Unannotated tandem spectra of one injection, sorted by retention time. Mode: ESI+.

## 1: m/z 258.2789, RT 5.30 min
- major (20-50%): 201.177, 218.833, 220.879, 227.951, 231.856, 241.182, 245.124, 256.262
- dominant (>50%): 91.087, 123.081, 144.048, 195.178, 202.166, 219.054, 224.207, 229.757, 231.111, 238.178, 251.222, 256.110, 256.155, 258.282

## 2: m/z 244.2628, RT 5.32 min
- trace (<5%): 185.904, 215.104
- minor (5-20%): 126.063, 126.969, 135.046, 157.811, 171.854, 183.143, 188.128, 189.166, 205.126, 209.145, 213.028, 214.133, 226.184, 227.254, 233.234
- dominant (>50%): 244.264

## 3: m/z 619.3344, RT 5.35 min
- dominant (>50%): 119.924, 156.078, 171.077, 185.091, 187.811, 227.134, 247.946, 251.159, 277.173, 293.187, 307.127, 319.193, 366.888, 367.220, 385.361, 387.242, 397.223, 416.232, 437.706, 474.189, 505.353, 527.400, 559.325, 575.344, 587.379, 602.296, 603.327, 617.352

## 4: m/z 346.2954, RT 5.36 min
- minor (5-20%): 127.005, 134.077, 207.120, 209.052, 219.116, 228.194, 233.073, 244.040, 251.096, 277.169, 285.165, 292.196, 303.066, 312.223, 313.258, 317.740, 327.230, 344.189
- major (20-50%): 135.051, 138.100, 163.072, 227.196, 275.138, 283.169
- dominant (>50%): 346.292

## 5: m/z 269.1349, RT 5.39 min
- minor (5-20%): 129.090, 136.931, 138.103, 147.163, 154.011, 165.969, 183.162, 194.001, 217.191, 227.029, 227.071, 231.816, 233.152, 249.138, 267.157
- dominant (>50%): 269.138

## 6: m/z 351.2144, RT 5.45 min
- major (20-50%): 181.113, 211.020, 218.966, 241.117, 264.148, 267.194, 276.855, 285.943, 341.216, 345.876
- dominant (>50%): 91.997, 119.080, 139.075, 163.072, 187.133, 195.137, 199.108, 210.090, 219.839, 240.092, 272.231, 288.033, 289.145, 290.162, 296.142, 331.224, 349.195, 349.661

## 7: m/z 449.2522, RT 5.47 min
- dominant (>50%): 109.067, 149.093, 206.093, 247.088, 282.189, 285.135, 286.818, 293.170, 297.129, 310.986, 321.141, 335.180, 343.094, 351.174, 359.265, 374.217, 381.755, 391.251, 401.171, 401.299, 416.106, 425.147, 431.276, 433.162, 441.788, 447.163, 447.233, 447.270

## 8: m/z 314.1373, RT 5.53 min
- major (20-50%): 138.131, 154.129, 205.197, 249.072
- dominant (>50%): 101.052, 109.095, 149.025, 149.052, 150.065, 179.142, 205.075, 205.118, 207.106, 229.091, 249.144, 254.252, 255.197, 255.256, 267.084, 268.259, 279.221, 292.131, 298.204, 299.284, 306.144, 312.090, 312.188, 312.280

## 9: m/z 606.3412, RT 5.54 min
- major (20-50%): 110.035, 117.073, 134.107, 135.079, 259.212, 286.771, 337.254, 341.889, 361.173, 397.210, 401.214, 411.228, 424.204, 432.252, 435.739, 503.274, 570.589, 571.292, 571.336, 573.365, 578.715, 585.312, 587.331, 603.299, 604.329, 604.399
- dominant (>50%): 278.905, 603.393

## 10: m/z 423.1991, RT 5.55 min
- minor (5-20%): 134.998, 148.121, 171.132, 190.130, 195.092, 199.060, 205.123, 209.113, 209.151, 218.931, 229.212, 247.132, 272.149, 287.162, 313.156, 353.169, 376.299, 383.987, 403.487, 405.248, 406.339, 418.835, 419.226, 419.817, 421.127, 421.339
- major (20-50%): 421.248
- dominant (>50%): 423.201

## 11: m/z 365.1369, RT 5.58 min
- minor (5-20%): 226.948
- major (20-50%): 91.055, 105.036, 143.106, 146.977, 181.161, 187.070, 211.095, 215.096, 227.065, 237.122, 237.214, 242.907, 263.091, 277.202, 307.190, 314.210, 322.159, 329.231, 330.214, 340.110, 345.302, 346.275, 351.092, 363.248, 363.283
- dominant (>50%): 363.207, 365.133

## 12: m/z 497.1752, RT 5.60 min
- minor (5-20%): 105.034, 199.060, 226.939, 245.174, 248.112, 269.068, 270.310, 295.198, 303.056, 347.220, 365.102, 365.129, 365.346, 388.167, 427.934, 456.356, 493.318, 495.318, 495.398, 495.513
- major (20-50%): 140.100, 175.065, 205.106, 223.130, 432.198, 480.288, 495.249
- dominant (>50%): 497.178

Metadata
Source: Homo sapiens
Acquired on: maXis
Clinical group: healthy
Extract: ethanol-water (1:1)
Material: skin swab
Method: electrospray ionization (positive), C18 reverse phase, maXis Impact
Project: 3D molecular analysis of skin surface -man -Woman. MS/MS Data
